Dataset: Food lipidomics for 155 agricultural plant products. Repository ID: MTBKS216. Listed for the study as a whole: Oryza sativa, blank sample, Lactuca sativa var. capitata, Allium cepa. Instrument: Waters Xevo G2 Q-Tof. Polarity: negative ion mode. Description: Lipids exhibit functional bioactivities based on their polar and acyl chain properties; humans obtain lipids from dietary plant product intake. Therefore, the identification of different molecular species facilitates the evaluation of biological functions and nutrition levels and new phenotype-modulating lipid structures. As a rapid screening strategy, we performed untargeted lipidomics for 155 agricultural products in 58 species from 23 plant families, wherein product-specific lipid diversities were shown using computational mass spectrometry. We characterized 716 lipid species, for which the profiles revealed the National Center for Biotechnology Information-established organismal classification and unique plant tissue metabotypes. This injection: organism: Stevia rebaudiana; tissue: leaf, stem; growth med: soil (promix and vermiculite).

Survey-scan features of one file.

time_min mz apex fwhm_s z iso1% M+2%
1.78 123.056 2.0e2 2 - - -
1.79 597.311 5.5e2 3 - - -
1.79 839.515 1.6e2 4 - - -
1.80 255.828 3.6e2 4 - - -
1.80 611.326 1.5e2 3 - - -
1.82 1209.708 3.3e2 3 - - -
1.82 762.414 3.0e2 3 - - -
1.82 696.465 2.6e2 5 - - -
1.82 705.411 1.6e2 4 - - -
1.83 693.398 4.8e2 3 - - -
1.83 195.810 4.4e2 6 - - -
1.84 740.443 2.2e2 3 - - -
1.84 210.955 2.2e2 4 - - -
1.85 883.416 3.2e2 4 - - -
1.85 763.389 3.1e2 5 - - -
1.85 144.886 1.5e2 4 - - -
1.85 693.443 4.5e2 2 - - -
1.86 689.378 4.5e2 4 - - -
1.86 755.424 2.3e2 1 - - -
1.86 158.974 6.3e2 3 - - -
1.86 320.715 3.9e2 2 - - -
1.86 162.840 2.3e2 2 - - -
1.86 739.433 7.1e2 3 - - -
1.86 802.422 5.5e2 4 1 60 -
1.86 515.119 2.9e2 3 - - -
1.86 252.999 1.8e2 3 - - -
1.87 776.406 3.0e2 4 - - -
1.87 142.883 1.9e2 9 - - -
1.88 613.237 2.7e2 2 - - -
1.88 762.430 2.1e2 3 - - -
1.88 879.473 2.0e2 2 - - -
1.88 899.416 3.3e2 4 - - -
1.88 106.039 1.9e2 2 - - -
1.89 447.333 4.1e2 3 - - -
1.89 132.868 2.4e2 1 - - -
1.89 723.421 5.2e2 2 - - -
1.89 777.400 2.9e2 6 - - -
1.89 709.403 1.5e2 2 - - -
1.90 803.413 2.9e2 3 - - -
1.90 144.882 2.8e2 2 - - -
1.90 801.466 2.5e2 3 - - -
1.90 448.342 1.9e2 3 - - -
1.91 566.352 3.7e2 4 - - -
1.91 683.396 2.2e2 2 - - -
1.91 353.082 2.1e2 2 - - -
1.91 182.836 1.8e2 2 - - -
1.91 195.810 4.2e2 2 - - -
1.91 672.468 1.7e2 2 - - -
1.91 109.041 6.2e2 6 - - -
1.91 195.815 3.1e2 3 - - -
1.91 737.423 2.2e2 4 - - -
1.92 541.335 2.7e2 3 - - -
1.92 837.416 2.1e2 3 - - -
1.92 134.867 1.8e2 2 - - -
1.92 695.468 7.2e2 2 1 13 -
1.92 221.842 5.6e2 3 - - -
1.92 902.502 3.0e2 2 - - -
1.92 981.556 2.4e2 2 - - -
1.92 322.721 1.9e2 2 - - -
1.93 453.278 5.6e2 3 - - -
1.93 1000.543 2.3e2 2 - - -
1.93 983.567 2.0e2 3 - - -
1.93 791.434 1.6e2 3 - - -
1.93 158.977 6.2e2 3 - - -
1.93 669.448 3.0e2 2 - - -
1.93 447.095 2.7e2 2 - - -
1.93 818.448 2.3e2 2 - - -
1.93 737.409 2.0e2 2 - - -
1.93 206.972 1.5e2 2 - - -
1.93 197.810 4.0e2 2 - - -
1.94 671.465 4.5e2 4 - - -
1.94 999.541 3.1e2 2 - - -
1.94 821.416 1.8e2 1 - - -
1.94 694.451 2.2e2 2 - - -
1.95 144.882 5.1e2 1 - - -
1.95 723.431 3.9e2 2 - - -
1.95 879.488 2.4e2 4 - - -
1.95 123.056 1.6e2 2 - - -
1.95 142.882 2.9e2 2 - - -
1.96 882.412 3.6e2 5 - - -
1.96 807.458 1.7e2 1 - - -
1.96 195.810 2.8e2 3 - - -
1.96 106.042 1.7e2 2 - - -
1.97 760.395 3.3e2 2 - - -
1.97 881.392 2.8e2 4 - - -
1.97 158.971 3.9e2 2 - - -
1.97 787.434 2.3e2 5 - - -
1.98 777.417 2.1e2 2 - - -
1.98 255.826 2.9e2 2 - - -
1.98 770.447 2.2e2 2 - - -
1.98 819.382 3.6e2 3 - - -
1.99 206.974 2.8e2 3 - - -
1.99 669.447 2.7e2 2 - - -
1.99 485.288 1.8e2 2 - - -
2.00 100.936 6.3e2 4 - - -
2.00 452.278 3.9e2 1 - - -
2.00 132.868 2.8e2 2 - - -
2.00 221.847 3.9e2 3 - - -
2.00 696.455 3.1e2 2 - - -
2.00 129.937 1.6e2 2 - - -
2.00 159.978 1.5e2 2 - - -
2.01 881.404 4.0e2 3 - - -
2.01 119.027 2.0e2 2 - - -
2.01 693.449 3.1e2 5 - - -
2.01 703.397 2.4e2 1 - - -
2.02 695.470 4.0e2 3 - - -
2.02 107.027 3.3e2 1 - - -
2.02 261.895 2.4e2 3 - - -
2.02 694.450 2.4e2 3 - - -
2.02 322.714 2.1e2 5 - - -
2.02 672.479 4.9e2 2 - - -
2.02 148.050 4.1e2 1 - - -
2.02 210.949 2.7e2 2 - - -
2.03 899.485 6.1e2 3 - - -
2.03 195.813 3.7e2 6 - - -
2.03 901.478 3.6e2 2 - - -
2.04 909.509 6.9e2 2 - - -
2.04 106.042 1.9e2 4 - - -
2.04 865.508 1.9e2 2 - - -
2.05 915.482 4.8e2 1 - - -
2.05 144.879 2.8e2 3 - - -
2.05 714.411 2.8e2 1 - - -
2.05 693.442 2.2e2 4 - - -
2.05 160.844 2.0e2 5 - - -
2.06 862.466 1.5e2 3 - - -
2.06 864.504 4.9e2 5 - - -
2.06 661.376 2.3e2 1 - - -
2.06 142.883 2.0e2 2 - - -
2.06 785.445 3.8e2 2 - - -
2.06 908.495 3.2e2 1 - - -
2.06 899.475 3.2e2 2 - - -
2.06 869.465 2.7e2 4 - - -
2.06 767.425 1.6e2 2 - - -
2.07 763.427 3.4e2 2 - - -
2.07 658.411 2.9e2 4 - - -
2.07 320.715 2.3e2 1 - - -
2.07 907.510 1.9e2 2 - - -
2.07 861.486 7.0e2 4 1 42 -
2.07 771.450 4.8e2 4 1 36 -
2.07 655.215 2.2e2 3 - - -
2.07 724.436 2.0e2 2 - - -
2.08 180.841 7.1e2 7 - - -
2.08 781.435 4.9e2 2 - - -
2.09 197.808 6.6e2 1 - - -
2.09 907.494 4.6e2 5 - - -
2.09 879.489 4.0e2 1 - - -
2.09 777.434 2.0e2 2 - - -
2.09 447.095 2.1e2 6 - - -
2.09 769.427 5.0e2 2 - - -
2.09 221.839 3.8e2 3 - - -
2.09 723.429 3.5e2 7 - - -
2.09 199.804 2.1e2 1 - - -
2.09 763.417 1.5e2 1 - - -
2.10 109.042 6.5e2 6 - - -
2.10 219.845 6.2e2 3 - - -
2.10 158.976 5.3e2 3 - - -
2.10 788.433 2.9e2 3 - - -
2.10 805.453 2.8e2 4 - - -
2.10 768.445 2.8e2 2 - - -
2.10 322.719 2.6e2 3 - - -
2.10 870.466 1.7e2 2 - - -
2.11 180.837 5.9e2 3 - - -
2.11 917.477 1.9e2 3 - - -
2.11 857.479 1.5e2 2 - - -
2.11 695.463 5.3e2 2 - - -
2.12 197.810 2.9e2 2 - - -
2.12 867.516 2.8e2 5 - - -
2.12 741.442 2.4e2 3 - - -
2.12 669.458 2.7e2 2 - - -
2.12 221.842 6.3e2 1 - - -
2.13 109.039 4.1e2 6 - - -
2.13 806.514 3.0e2 2 - - -
2.13 868.496 1.8e2 3 - - -
2.13 875.473 1.5e2 2 - - -
2.14 695.471 4.0e2 4 - - -
2.14 852.522 2.7e2 1 - - -
2.14 144.882 2.2e2 6 - - -
2.14 927.493 6.0e2 3 1 37 -
2.14 805.516 3.5e2 4 - - -
2.14 883.497 3.1e2 2 - - -
2.14 303.935 2.4e2 2 - - -
2.14 221.847 1.9e2 4 - - -
2.15 837.507 5.6e2 3 - - -
2.15 908.488 2.4e2 4 - - -
2.15 320.723 2.2e2 2 - - -
2.15 678.367 1.7e2 5 - - -
2.15 123.057 1.7e2 3 - - -
2.16 600.347 3.7e2 2 - - -
2.16 819.481 3.3e2 4 - - -
2.16 901.486 2.0e2 3 - - -
2.16 868.507 1.9e2 3 - - -
2.16 721.428 1.6e2 4 - - -
2.17 662.338 4.0e2 5 - - -
2.18 116.930 2.1e2 4 - - -
2.19 600.337 2.3e2 3 - - -
2.19 142.883 1.5e2 6 - - -
2.20 739.431 5.8e2 5 - - -
2.20 769.449 2.1e2 5 - - -
2.20 322.714 1.8e2 3 - - -
2.20 601.355 1.7e2 5 - - -
2.20 675.390 1.6e2 3 - - -
2.21 740.435 4.5e2 4 - - -
2.21 861.490 2.7e2 2 - - -
2.22 219.851 3.5e2 3 - - -
2.22 195.812 2.9e2 7 - - -
2.22 627.367 2.5e2 3 - - -
2.22 729.395 2.2e2 4 - - -
2.22 123.055 1.7e2 3 - - -
2.22 787.417 1.7e2 4 - - -
2.23 401.086 3.8e2 3 - - -
2.23 199.809 2.5e2 3 - - -
2.23 100.936 5.9e2 3 - - -
2.23 662.327 2.4e2 2 - - -
2.23 493.289 2.1e2 2 - - -
2.23 853.493 1.5e2 3 - - -
2.25 697.474 2.7e2 2 - - -
2.25 255.821 2.2e2 2 - - -
2.25 210.955 1.9e2 1 - - -
2.26 158.977 6.5e2 9 - - -
2.26 144.884 1.9e2 4 - - -
2.26 515.130 1.6e2 2 - - -
2.26 130.042 1.5e2 3 - - -
2.26 144.923 2.4e2 2 - - -
2.26 748.472 2.3e2 3 - - -
2.26 867.496 2.1e2 2 - - -
2.26 662.334 1.8e2 4 - - -
2.26 695.464 5.5e2 3 - - -
2.26 853.478 2.3e2 4 - - -
2.26 921.516 1.9e2 1 - - -
2.27 691.445 2.6e2 2 - - -
2.28 661.424 3.4e2 2 - - -
2.28 747.459 3.3e2 2 - - -
2.28 785.469 2.4e2 3 - - -
2.28 769.440 2.0e2 4 - - -
2.28 121.042 1.9e2 4 - - -
2.28 865.508 1.6e2 3 - - -
2.29 123.061 2.8e2 1 - - -
2.29 696.475 2.6e2 3 - - -
2.29 812.508 1.7e2 2 - - -
2.29 210.950 1.5e2 2 - - -
2.29 328.296 6.8e2 3 - - -
2.29 221.845 5.1e2 1 - - -
2.29 137.008 2.2e2 3 - - -
2.29 1014.557 1.8e2 2 - - -
2.30 669.433 2.6e2 2 - - -
2.30 328.288 5.9e2 2 - - -
2.30 672.471 3.4e2 3 - - -
2.30 194.080 1.8e2 2 - - -
2.31 195.810 4.6e2 5 - - -
2.31 723.431 3.5e2 2 - - -
2.32 320.723 2.0e2 2 - - -
2.32 694.450 1.8e2 2 - - -
2.32 116.928 2.4e2 2 - - -
2.33 197.813 5.2e2 2 - - -
2.33 697.494 2.8e2 3 - - -
2.33 221.844 6.3e2 1 - - -
2.33 868.437 2.2e2 1 - - -
2.33 130.039 2.2e2 2 - - -
2.34 812.484 3.3e2 1 - - -
2.34 447.095 2.2e2 2 - - -
2.34 669.450 2.2e2 1 - - -
2.34 756.443 1.9e2 2 - - -
2.34 210.950 1.6e2 2 - - -
2.34 771.455 6.2e2 3 - - -
2.34 676.416 5.6e2 3 1 64 -
2.34 465.340 2.8e2 2 - - -
2.35 475.367 6.3e2 3 - - -
2.35 743.418 5.9e2 2 - - -
2.35 881.493 1.7e2 2 - - -
2.35 174.958 1.6e2 3 - - -
2.35 322.717 2.9e2 2 - - -
2.36 197.805 6.3e2 4 - - -
2.36 693.447 4.6e2 3 - - -
2.36 766.447 4.4e2 1 - - -
2.36 195.814 3.5e2 2 - - -
2.36 689.409 2.5e2 2 - - -
2.36 1030.571 1.8e2 2 - - -
2.37 320.713 1.7e2 3 - - -
2.37 696.467 3.5e2 3 - - -
2.37 789.457 2.2e2 1 - - -
2.37 817.406 2.1e2 3 - - -
2.37 199.808 1.8e2 4 - - -
2.38 167.879 1.8e2 3 - - -
2.38 142.883 1.5e2 8 - - -
2.38 610.374 4.7e2 2 - - -
2.38 756.411 3.9e2 2 - - -
2.39 658.413 6.8e2 3 1 44 -
2.39 783.449 2.7e2 1 - - -
2.39 144.878 2.1e2 2 - - -
2.39 880.495 2.0e2 4 - - -
2.39 879.432 3.7e2 2 - - -
2.39 879.504 2.0e2 3 - - -
2.39 255.827 2.0e2 2 - - -
2.39 699.498 1.8e2 1 - - -
2.39 1030.562 2.1e2 2 - - -
2.39 1020.538 1.9e2 3 - - -
2.39 697.478 1.9e2 2 - - -
2.40 818.412 2.0e2 2 - - -
2.40 1013.577 5.4e2 2 - - -
2.40 983.561 2.8e2 2 - - -
2.40 863.499 2.4e2 3 - - -
2.41 1005.534 1.6e2 2 - - -
2.41 221.840 4.1e2 4 - - -
2.41 636.393 4.0e2 1 - - -
2.41 123.055 2.4e2 3 - - -
2.41 223.839 2.2e2 3 - - -
2.41 848.528 1.8e2 2 - - -
2.41 854.489 4.3e2 3 - - -
2.42 783.464 7.3e2 2 1 31 -
2.42 746.439 2.3e2 1 - - -
2.42 136.052 1.5e2 2 - - -
2.43 635.390 6.0e2 3 - - -
2.43 799.487 1.8e2 1 - - -
2.43 848.487 1.8e2 2 - - -
2.44 853.470 4.2e2 2 - - -
2.44 197.812 3.4e2 2 - - -
2.44 109.038 3.3e2 1 - - -
2.44 662.403 2.8e2 2 - - -
2.44 852.476 2.2e2 2 - - -
2.44 967.564 2.0e2 3 - - -
2.44 672.462 1.8e2 2 - - -
2.44 869.468 4.6e2 2 - - -
2.45 691.435 1.9e2 2 - - -
2.45 774.483 4.7e2 2 - - -
2.45 199.806 2.9e2 3 - - -
2.45 257.824 1.7e2 2 - - -
2.46 791.461 2.4e2 3 - - -
2.46 734.400 1.8e2 1 - - -
2.46 694.460 1.6e2 2 - - -
2.46 848.490 3.2e2 2 - - -
2.46 697.478 3.0e2 2 - - -
2.46 320.720 1.5e2 2 - - -
2.47 863.482 5.1e2 4 - - -
2.47 219.847 5.0e2 5 - - -
2.47 693.447 4.6e2 6 - - -
2.47 669.449 3.2e2 2 - - -
2.47 672.480 2.8e2 2 - - -
2.47 255.821 2.5e2 1 - - -
2.47 799.479 2.2e2 2 - - -
2.47 322.714 2.1e2 2 - - -
2.47 611.376 2.1e2 3 - - -
2.48 853.490 3.9e2 2 - - -
2.48 847.495 5.9e2 2 - - -
2.48 790.460 5.0e2 2 - - -
2.48 158.975 4.8e2 4 - - -
2.49 137.009 2.2e2 4 - - -
2.49 774.461 6.4e2 3 - - -
2.49 197.808 5.2e2 1 - - -
2.49 790.442 3.0e2 1 - - -
2.49 1011.564 1.7e2 1 - - -
2.50 691.420 4.6e2 2 - - -
2.50 199.808 2.7e2 2 - - -
2.50 123.057 1.6e2 2 - - -
2.50 852.527 2.0e2 3 - - -
2.51 195.809 3.3e2 2 - - -
2.51 696.461 2.2e2 2 - - -
2.51 136.056 1.6e2 2 - - -
2.51 748.482 2.2e2 1 - - -
2.52 906.520 1.6e2 3 - - -
2.52 669.449 3.1e2 2 1 52 -
2.52 341.305 5.6e2 2 - - -
2.52 748.470 2.2e2 3 - - -
2.53 646.421 6.8e2 5 1 30 -
2.53 843.494 1.8e2 4 - - -
2.54 851.519 5.2e2 2 - - -
2.54 109.037 4.3e2 2 - - -
2.54 697.472 2.4e2 2 - - -
2.54 859.508 1.5e2 2 - - -
2.54 694.455 3.8e2 2 - - -
2.55 895.483 2.1e2 2 - - -
2.55 957.480 1.6e2 3 - - -
2.56 845.453 3.0e2 1 - - -
2.56 662.400 2.1e2 2 - - -
2.57 671.465 6.7e2 19 - - -
2.57 755.447 2.2e2 1 - - -
2.58 756.447 3.2e2 2 - - -
2.58 697.484 2.5e2 3 - - -
2.58 144.885 2.5e2 6 - - -
2.58 137.010 2.1e2 3 - - -
2.58 583.423 2.0e2 2 - - -
2.58 846.487 4.2e2 2 - - -
2.58 797.495 3.3e2 3 - - -
2.59 845.471 6.4e2 1 - - -
2.59 796.481 2.8e2 1 - - -
2.59 868.506 5.0e2 2 - - -
2.59 919.474 2.2e2 1 - - -
2.59 865.500 2.0e2 2 - - -
2.59 134.865 1.7e2 2 - - -
2.60 855.491 2.5e2 2 - - -
2.60 791.478 4.2e2 2 1 43 -
2.60 872.524 3.7e2 6 - - -
2.60 760.253 2.6e2 4 - - -
2.60 646.434 2.6e2 3 - - -
2.61 843.475 4.4e2 3 - - -
2.61 842.489 3.0e2 3 - - -
2.61 322.713 1.8e2 3 - - -
2.61 693.444 4.7e2 5 - - -
2.62 257.821 4.0e2 5 - - -
2.62 965.499 3.5e2 2 - - -
2.62 195.813 4.7e2 5 - - -
